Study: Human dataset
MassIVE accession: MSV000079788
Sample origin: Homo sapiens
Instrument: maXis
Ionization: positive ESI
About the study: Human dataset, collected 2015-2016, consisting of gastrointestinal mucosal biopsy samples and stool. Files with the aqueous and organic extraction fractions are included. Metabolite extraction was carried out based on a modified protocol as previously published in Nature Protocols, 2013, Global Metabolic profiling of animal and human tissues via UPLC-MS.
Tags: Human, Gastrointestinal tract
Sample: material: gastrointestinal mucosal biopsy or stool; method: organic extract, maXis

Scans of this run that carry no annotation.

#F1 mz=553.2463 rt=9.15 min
**main peaks** 411.3734; 553.2436
**other peaks** 119.0797; 141.9313; 153.1295; 163.0149; 184.0725; 197.0431; 204.1770; 214.0442; 235.2294; 249.1170; 256.0416; 266.0355; 312.2927; 331.1152; 369.3319; 412.3841; 419.1870; 447.2891; 478.3139; 507.3626

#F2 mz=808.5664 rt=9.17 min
**main peaks** 146.9783; 184.0693; 625.5032; 749.4936; 808.5659
**other peaks** 124.9986; 147.9832; 185.0723; 465.2293; 466.2266; 603.5217; 604.5233; 605.5247; 625.5852; 626.5064; 627.5090; 629.4609; 750.4976; 751.4971; 753.4500

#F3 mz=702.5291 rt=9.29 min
**main peaks** 184.0699; 339.2823; 364.2520; 563.5298
**other peaks** 90.9382; 97.0992; 151.1461; 185.0763; 224.1353; 231.1379; 244.0730; 247.2408; 264.3071; 266.2707; 276.9150; 279.2625; 311.2468; 313.2674; 314.2704; 340.2829; 561.5171; 577.2944

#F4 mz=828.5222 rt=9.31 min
**main peaks** 184.0695
**other peaks** 123.0408; 146.9761; 161.0928; 185.0739; 217.1570; 305.2030; 330.1008; 376.1077; 556.2471; 572.3287; 585.1818; 592.2513; 627.4671; 647.6023; 649.5025; 650.3624; 681.3602; 682.3674; 740.4793; 769.4521; 828.5176

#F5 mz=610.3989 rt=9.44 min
**main peaks** 155.0068; 425.3907; 426.3957
**other peaks** 88.0372; 98.9832; 106.0487; 109.1002; 110.9424; 173.0173; 174.0211; 184.0751; 219.1673; 260.0491; 288.0942; 329.2670; 333.3445; 393.3860; 427.3984; 438.3846; 439.3897; 505.3540; 506.3553

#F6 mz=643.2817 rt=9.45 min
**main peaks** 643.2805
**other peaks** 107.0495; 113.0587; 152.0594; 155.0076; 162.0828; 165.1619; 184.0651; 204.0839; 210.9618; 244.0706; 274.0948; 301.1355; 383.3289; 386.1956; 387.1972; 389.2398; 504.4667; 577.2913; 623.2935; 624.3140; 641.4086

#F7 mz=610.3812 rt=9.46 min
**main peaks** 425.3798; 426.3831
**other peaks** 95.0802; 98.9786; 106.0454; 111.1140; 123.1101; 155.0029; 155.0300; 171.1213; 173.0104; 196.0279; 264.2552; 337.1275; 351.3457; 425.4462; 427.3888; 438.3764; 438.4465; 439.3709; 505.3453; 506.3447

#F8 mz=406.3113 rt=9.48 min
**main peaks** 124.9950; 184.0662; 236.2277; 264.2608; 327.1675; 360.3126; 406.3087
**other peaks** 96.0751; 116.0573; 124.0824; 139.0020; 140.9798; 142.0226; 166.9939; 170.9627; 185.0248; 216.9159; 227.1574; 240.0897; 322.1586; 337.1859; 404.3415

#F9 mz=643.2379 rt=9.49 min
**main peaks** 643.2368
**other peaks** 102.0851; 130.0933; 142.9635; 149.0153; 184.0572; 186.0578; 215.0812; 235.2232; 264.2441; 297.1045; 307.1233; 375.1412; 375.1739; 391.1299; 403.1308; 417.2037; 433.1133; 522.0656; 542.3649; 623.2650; 640.9688

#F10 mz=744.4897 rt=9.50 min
**main peaks** 184.0574; 603.4837; 604.4873
**other peaks** 95.0750; 109.0920; 121.1063; 123.1087; 124.9896; 154.9920; 185.0656; 263.2136; 265.2293; 267.2394; 337.2413; 339.2564; 422.0572; 601.4524; 602.4678; 603.5791; 605.4965; 621.2416; 644.2355

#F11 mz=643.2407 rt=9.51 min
**main peaks** 643.2408
**other peaks** 145.0630; 179.0519; 184.0561; 285.9414; 296.1127; 336.0828; 363.0206; 375.1367; 376.1421; 391.1286; 420.0641; 451.4862; 458.7500; 460.7787; 498.2519; 587.2200; 621.2571; 622.2610; 623.2708; 624.2835; 629.5835

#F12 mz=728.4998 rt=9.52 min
**main peaks** 184.0585; 337.2463; 338.2484; 339.2607; 392.2561
**other peaks** 109.0935; 135.1087; 151.1382; 263.2155; 265.2354; 294.2935; 306.2567; 307.2738; 308.2805; 340.2697; 390.2431; 391.2501; 393.2592; 507.3261; 587.4867; 591.4848; 643.2437

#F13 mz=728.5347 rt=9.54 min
**main peaks** 184.0684; 337.2610; 338.2638; 339.2766
**other peaks** 95.0836; 109.0989; 121.0974; 135.1124; 137.1278; 247.2297; 264.2594; 292.2934; 294.3056; 307.2892; 340.2798; 390.2617; 392.2776; 393.2808; 464.3616; 587.5205; 588.5145; 589.5165

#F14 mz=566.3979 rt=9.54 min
**main peaks** 394.3901; 425.3845; 426.3890
**other peaks** 109.1025; 110.1004; 119.0844; 133.0869; 155.0026; 157.1229; 173.0117; 183.0535; 215.1241; 216.0554; 257.2382; 292.0464; 335.1118; 393.1517; 425.1676; 426.4512; 427.3865; 506.3481; 510.2646

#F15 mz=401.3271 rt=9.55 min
**main peaks** 115.9610; 365.3040; 383.3192; 401.3272
**other peaks** 105.0654; 116.9652; 117.0646; 123.1135; 131.9737; 133.0971; 135.0802; 145.0952; 147.1075; 157.0945; 175.1050; 177.9794; 184.0666; 201.1236; 243.9334; 247.9236; 373.9487; 385.3219

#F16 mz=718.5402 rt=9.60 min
**main peaks** 184.0651
**other peaks** 97.0962; 124.9935; 138.0487; 151.1084; 168.0654; 182.1040; 185.0676; 198.0751; 204.0761; 234.2465; 259.9936; 265.2541; 294.1505; 320.0061; 353.3069; 365.3829; 478.2939; 575.4904; 577.4921; 578.4971; 718.5496

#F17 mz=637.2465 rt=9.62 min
**main peaks** 336.9919; 393.0489; 525.1314; 581.1888; 582.1909; 637.2471
**other peaks** 147.1027; 163.0004; 189.1468; 239.0245; 295.0802; 337.9949; 394.0522; 469.0732; 526.1326; 527.1364; 583.1960

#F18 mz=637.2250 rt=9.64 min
**main peaks** 336.9807; 393.0358; 525.1125; 581.1690; 582.1709; 637.2242
**other peaks** 147.0978; 239.0150; 295.0709; 337.9829; 394.0386; 469.0565; 526.1151; 583.1731

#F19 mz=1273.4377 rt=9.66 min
**main peaks** 581.1683; 637.2241; 638.2264
**other peaks** 525.1125; 582.1709; 583.1727; 639.2289

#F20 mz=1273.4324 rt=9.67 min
**main peaks** 581.1654; 637.2209; 638.2238
**other peaks** 525.1100; 582.1680; 583.1699; 639.2249

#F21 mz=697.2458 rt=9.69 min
**main peaks** 581.1641; 637.2186; 659.1987; 660.2001
**other peaks** 184.0469; 336.9776; 393.0312; 525.1088; 526.1127; 582.1656; 583.1683; 638.2231; 639.2224; 677.2087

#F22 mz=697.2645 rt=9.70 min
**main peaks** 581.1801; 659.2160
**other peaks** 147.1006; 184.0526; 336.9871; 393.0429; 525.1228; 526.1304; 582.1821; 583.1859; 637.2376; 638.2407; 660.2186

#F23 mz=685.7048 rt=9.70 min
**main peaks** 138.0394; 168.0491; 184.0530; 204.0662; 264.2400; 265.2427; 520.4492; 581.1782
**other peaks** 141.0535; 144.0497; 232.1217; 282.2482; 283.2504; 322.1452; 363.1512; 366.1003; 393.0447; 525.1204; 583.1788; 637.2362; 643.2103; 662.2482

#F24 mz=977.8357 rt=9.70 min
**main peaks** 659.2160; 660.2201
**other peaks** 264.2384; 506.3105; 581.1802; 637.2356; 638.2393; 639.2404; 661.2221; 662.2290; 677.2179

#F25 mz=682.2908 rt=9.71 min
**main peaks** 264.2384; 336.9852; 337.9903; 393.0452; 394.0493; 525.1235; 526.1279; 527.1354; 581.1819; 582.1828; 583.1854; 584.1889; 637.2386; 638.2418; 639.2379
**other peaks** 147.1004; 190.1453; 328.2026; 449.1180; 469.0777; 470.0643; 500.2952

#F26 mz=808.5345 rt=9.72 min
**main peaks** 146.9727; 184.0622; 603.4981; 625.4796; 626.4830; 749.4637; 750.4655; 808.5349
**other peaks** 124.9918; 181.0159; 185.0639; 267.2530; 443.2257; 465.2120; 503.3022; 524.2814; 604.5012; 605.5068; 627.4254; 627.4887; 751.4033; 751.4670

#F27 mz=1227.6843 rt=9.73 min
**main peaks** 204.0740; 264.2523; 520.4772; 521.4803
**other peaks** 126.0483; 144.0576; 184.0624; 186.0641; 205.0766; 265.2547; 282.2622; 366.1183; 490.4645; 502.4694; 503.4688; 522.4827; 538.4872; 682.5213; 683.5242; 844.5625; 1006.6023; 1007.6073

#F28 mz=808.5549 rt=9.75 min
**main peaks** 146.9766; 184.0665; 603.5117; 625.4948; 626.4977; 749.4819; 808.5547
**other peaks** 109.0971; 123.1104; 124.9958; 185.0683; 263.2280; 465.2209; 467.2354; 604.5148; 605.5208; 627.5012; 750.4863; 751.4135; 751.4921

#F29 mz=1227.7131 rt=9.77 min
**main peaks** 204.0794; 264.2585; 520.4900; 521.4932
**other peaks** 126.0512; 144.0599; 184.0649; 186.0690; 205.0832; 265.2619; 282.2681; 366.1261; 502.4807; 503.4830; 522.4966; 538.4979; 539.5020; 682.5381; 844.5779; 845.5901; 1006.6295; 1007.6364

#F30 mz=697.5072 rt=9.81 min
**main peaks** 146.9783; 514.4453; 515.4484; 638.4339; 659.2676; 697.5097
**other peaks** 104.0609; 138.0524; 153.9809; 179.1020; 184.0670; 474.4510; 492.4641; 493.4671; 514.5383; 515.5320; 615.8495; 639.4341; 657.2515; 658.2534; 660.2700; 677.2651

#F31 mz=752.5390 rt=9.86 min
**main peaks** 184.0676; 203.1722; 307.2921; 361.2662; 362.2669; 392.2823
**other peaks** 107.0862; 119.0815; 129.0509; 131.0816; 147.1119; 161.1249; 164.0032; 185.0721; 204.1763; 294.3078; 389.2948; 393.2838; 577.5031; 613.5425; 614.5464; 639.4317

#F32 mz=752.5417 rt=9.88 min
**main peaks** 184.0693; 294.3084; 307.2939; 361.2668; 362.2672; 392.2792; 613.5383
**other peaks** 105.0683; 119.0820; 121.0967; 123.1132; 129.0517; 131.0834; 133.0974; 145.0978; 185.0709; 203.1735; 287.2342; 393.2874; 577.5095; 578.5070; 749.5743

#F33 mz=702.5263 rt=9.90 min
**main peaks** 184.0692; 339.2806
**other peaks** 111.1115; 121.0962; 124.9993; 166.0563; 185.0704; 216.9967; 265.2394; 266.2797; 279.2605; 311.2489; 313.2667; 340.2907; 364.2524; 390.2718; 561.5067; 562.5068; 563.5231; 564.5322; 659.2775; 660.2828

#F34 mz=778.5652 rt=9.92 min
**main peaks** 146.9796; 184.0703; 387.2838
**other peaks** 121.1010; 155.0132; 169.1925; 185.0725; 186.0762; 274.0894; 386.2722; 392.2902; 576.4852; 577.5057; 591.5225; 592.5312; 597.4739; 599.4909; 637.5400; 639.5660; 721.4691; 723.4890; 757.5415

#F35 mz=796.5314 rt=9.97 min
**main peaks** 184.0694
**other peaks** 119.0863; 124.9986; 133.0982; 146.9777; 185.0720; 266.2465; 407.2333; 613.4687; 614.4788; 615.4749; 625.5021; 626.5064; 653.5458; 655.5572; 656.5579; 657.4894; 737.4591; 738.4617; 749.4904; 786.5875; 796.5364

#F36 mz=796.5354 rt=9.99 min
**main peaks** 184.0701; 613.4681
**other peaks** 109.0992; 146.9798; 185.0742; 186.0739; 294.3147; 315.1916; 577.5128; 603.5228; 614.4724; 615.4700; 621.4936; 625.5044; 655.4772; 655.5520; 657.5615; 737.4573; 738.4622; 749.4990; 786.5864; 796.5309

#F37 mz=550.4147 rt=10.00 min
**main peaks** 155.0066; 252.2711; 264.2649; 378.4013; 379.4137; 396.4157; 397.4128; 550.4183
**other peaks** 120.0820; 121.1057; 133.1052; 135.1124; 158.9898; 184.0679; 224.9667; 261.2335; 278.9978; 314.0345; 421.8448; 449.1824; 506.3511; 532.4087

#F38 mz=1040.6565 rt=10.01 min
**main peaks** 264.2634; 265.2672; 506.4849; 507.4872; 518.4848; 536.4942; 537.4980
**other peaks** 184.0701; 247.2396; 252.2625; 272.2563; 282.2745; 283.2809; 519.4865; 520.4963; 536.3770; 538.5020; 698.5526; 860.5962; 1022.6346; 1023.6374; 1023.6717

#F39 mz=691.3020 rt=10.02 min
**main peaks** 691.3027
**other peaks** 135.1172; 139.0713; 144.0614; 170.9647; 176.9921; 184.0683; 200.9777; 204.0956; 235.1568; 239.2284; 255.1619; 264.2611; 299.2046; 309.1330; 321.0622; 416.1445; 451.3336; 461.8330; 483.5305; 662.2366; 689.3201

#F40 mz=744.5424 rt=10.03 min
**main peaks** 184.0700; 603.5237; 604.5242
**other peaks** 109.1037; 123.1139; 124.9952; 137.1309; 138.0516; 149.1324; 155.0027; 166.1646; 185.0745; 252.2617; 263.2320; 306.2732; 308.2859; 337.2653; 339.2938; 573.4745; 575.4882; 603.5923; 605.5327

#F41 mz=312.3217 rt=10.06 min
**main peaks** 312.3224
**other peaks** 78.9362; 102.0928; 116.1047; 118.9614; 130.1194; 131.0638; 133.0625; 144.1339; 148.0983; 149.0214; 157.0269; 157.0618; 170.1765; 172.1686; 186.0824; 220.9790; 242.2430; 256.2664; 266.2812; 270.9133; 271.1719

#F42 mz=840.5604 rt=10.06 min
**main peaks** 184.0708
**other peaks** 105.0664; 109.1003; 137.1313; 146.9803; 185.0733; 204.0865; 267.2629; 579.5258; 580.5305; 603.5182; 653.5485; 655.5605; 656.5542; 657.5004; 658.5070; 778.6141; 781.4854; 782.4832; 783.5175; 838.5497; 840.5620

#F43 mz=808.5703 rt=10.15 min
**main peaks** 146.9793; 184.0698; 603.5241; 625.5066; 626.5084; 749.4967; 808.5695
**other peaks** 147.9828; 164.9895; 465.2305; 500.3002; 541.3763; 604.5280; 605.5307; 611.4539; 627.5140; 629.4655; 665.3654; 724.4393; 750.4993; 751.5010; 753.4556

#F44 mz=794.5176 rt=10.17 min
**main peaks** 184.0702; 611.4538
**other peaks** 146.9792; 185.0732; 186.0746; 612.4553; 613.4670; 735.4429; 736.4477; 737.4562; 794.5170

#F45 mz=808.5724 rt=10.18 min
**main peaks** 146.9796; 184.0703; 603.5249; 625.5073; 626.5111; 749.4982; 750.5018; 808.5707
**other peaks** 147.9832; 263.2330; 465.2311; 541.3785; 604.5283; 605.5303; 627.5151; 629.4644; 665.3707; 724.4415; 751.5026

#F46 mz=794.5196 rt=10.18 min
**main peaks** 184.0705; 611.4553; 735.4470
**other peaks** 124.9989; 146.9791; 185.0728; 186.0740; 612.4596; 613.4672; 655.5536; 736.4482; 737.4556; 757.5435; 794.5179

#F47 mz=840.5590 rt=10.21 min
**main peaks** 184.0706; 657.4968; 781.4883
**other peaks** 125.0003; 146.9804; 185.0723; 207.9959; 579.5211; 654.6117; 655.4858; 655.5524; 656.5546; 658.4958; 659.5016; 691.3925; 779.5959; 780.4744; 782.4899; 783.5013; 837.6716; 838.5474; 840.5599

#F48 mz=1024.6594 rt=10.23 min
**main peaks** 264.2636; 520.4988; 521.5032
**other peaks** 184.0703; 252.2644; 256.2579; 264.3024; 265.2666; 266.2730; 282.2743; 490.4885; 502.4880; 503.4910; 504.5030; 522.5053; 538.5074; 539.5020; 682.5414; 683.5559; 844.6027; 1006.6508; 1007.6443

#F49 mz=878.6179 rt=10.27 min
**main peaks** 184.0720; 252.2670; 264.2679; 265.2708; 506.4913; 518.4921; 536.5024; 537.5058; 698.5523
**other peaks** 135.1146; 185.0752; 186.0745; 222.0841; 272.2581; 282.1084; 282.2790; 507.4958; 519.4939; 538.5175; 691.6605; 860.6060; 861.6107

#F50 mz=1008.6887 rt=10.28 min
**main peaks** 264.2701; 520.5124; 521.5143
**other peaks** 109.1059; 135.1146; 184.0709; 252.2711; 256.2640; 265.2713; 282.2802; 283.2856; 490.5008; 502.5029; 503.5057; 504.5076; 522.5169; 538.5219; 682.5684; 683.5641; 844.6207; 845.6135; 990.6776

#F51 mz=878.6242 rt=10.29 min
**main peaks** 184.0743; 264.2698; 518.4960; 536.5072
**other peaks** 135.1209; 146.9830; 185.0766; 222.0921; 252.2690; 253.2730; 265.2743; 266.2748; 272.2563; 282.2802; 506.4948; 519.4980; 520.5109; 537.5096; 538.5181; 698.5638; 860.6152; 861.6161

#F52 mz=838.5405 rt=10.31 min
**main peaks** 184.0696
**other peaks** 146.9787; 388.1802; 565.3779; 567.3940; 579.5184; 635.4516; 655.4809; 655.5582; 656.4819; 657.4904; 689.3651; 691.3804; 692.3837; 748.4395; 749.4471; 750.4535; 751.4590; 777.4509; 778.5908; 779.4669; 838.5406

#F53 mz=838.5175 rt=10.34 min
**main peaks** 184.0646
**other peaks** 146.9759; 185.0673; 565.3635; 566.3713; 567.3732; 568.3809; 579.5137; 651.4989; 653.4485; 654.5777; 655.4598; 655.5336; 689.3447; 690.3514; 691.3610; 748.4153; 750.4324; 751.4372; 778.5807; 779.4449; 835.5545

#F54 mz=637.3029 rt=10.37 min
**main peaks** 165.0219; 184.0625; 241.0476; 297.1048; 353.1661; 354.1693; 525.1838; 581.2416; 582.2538; 637.3024
**other peaks** 173.0263; 229.0888; 239.0688; 240.0713; 298.1067; 336.9997; 393.0633; 448.3083; 526.1962; 621.2917; 622.2827; 635.3633

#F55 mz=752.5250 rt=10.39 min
**main peaks** 184.0649; 361.2581
**other peaks** 93.0695; 109.0955; 119.0813; 129.0519; 133.0947; 171.1081; 199.1380; 203.1716; 269.2115; 287.2221; 294.3001; 307.2857; 362.2613; 363.2740; 392.2760; 393.2739; 577.4924; 613.5306; 614.5337; 749.5574

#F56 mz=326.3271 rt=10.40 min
**main peaks** 256.2522; 326.3261
**other peaks** 97.0597; 103.0739; 104.0691; 109.0964; 116.1003; 128.1046; 144.1293; 156.9970; 163.1329; 165.1447; 170.1659; 182.0610; 186.1768; 210.8829; 220.8774; 228.2314; 239.2317; 257.2583; 284.0589; 285.2692

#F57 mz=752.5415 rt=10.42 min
**main peaks** 184.0685; 361.2641; 362.2671
**other peaks** 105.0702; 119.0824; 121.0989; 131.0835; 147.1105; 171.1064; 185.0724; 203.1747; 294.3072; 307.2903; 308.2916; 330.2749; 363.2807; 392.2830; 393.2842; 466.3127; 611.5212; 613.5413; 749.5601

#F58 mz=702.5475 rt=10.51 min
**main peaks** 184.0746; 339.2885
**other peaks** 124.9960; 135.1167; 144.0624; 153.1273; 185.0769; 247.2418; 257.2583; 264.2667; 265.2551; 279.2723; 311.2599; 313.2757; 364.2633; 393.1891; 440.1413; 458.2413; 561.5292; 563.5399; 564.5469; 622.0469

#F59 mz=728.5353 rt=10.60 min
**main peaks** 184.0672; 337.2631; 339.2782
**other peaks** 121.0950; 135.1099; 163.1454; 175.1419; 263.2272; 289.2793; 292.2933; 294.3058; 307.2900; 312.3160; 338.2664; 340.2778; 390.2611; 392.2813; 393.2856; 587.5158; 588.5187; 589.5314; 591.5170

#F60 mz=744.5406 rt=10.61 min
**main peaks** 184.0672; 603.5166
**other peaks** 124.9960; 146.9773; 185.0716; 263.2266; 265.2462; 337.2685; 537.5055; 538.5118; 601.4949; 604.5203; 605.5266; 606.5325; 683.4786; 742.5505

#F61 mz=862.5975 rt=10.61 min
**main peaks** 184.0668; 264.2596; 520.4924; 605.5323
**other peaks** 123.1138; 149.1301; 185.0749; 252.2596; 256.2569; 265.2643; 282.2710; 283.0119; 502.4811; 503.4832; 504.5047; 521.4940; 603.5135; 606.5311; 682.5379; 683.5438; 805.4717; 844.5821

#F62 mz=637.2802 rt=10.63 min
**main peaks** 449.1299; 637.2793
**other peaks** 147.1102; 173.0881; 181.0196; 184.0651; 189.1606; 215.1380; 227.0360; 239.0332; 243.1650; 257.0483; 271.1967; 287.1304; 295.0949; 351.1570; 393.0695; 450.1364; 495.4236; 581.2187; 582.2267; 583.2394

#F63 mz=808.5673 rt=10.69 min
**main peaks** 146.9789; 184.0694; 625.5036; 749.4962; 808.5669
**other peaks** 124.9972; 147.9808; 164.9886; 185.0732; 263.2302; 267.2646; 465.2278; 466.2224; 469.2646; 603.5242; 604.5260; 605.5271; 626.5076; 626.5989; 627.5123; 750.4976; 751.4991
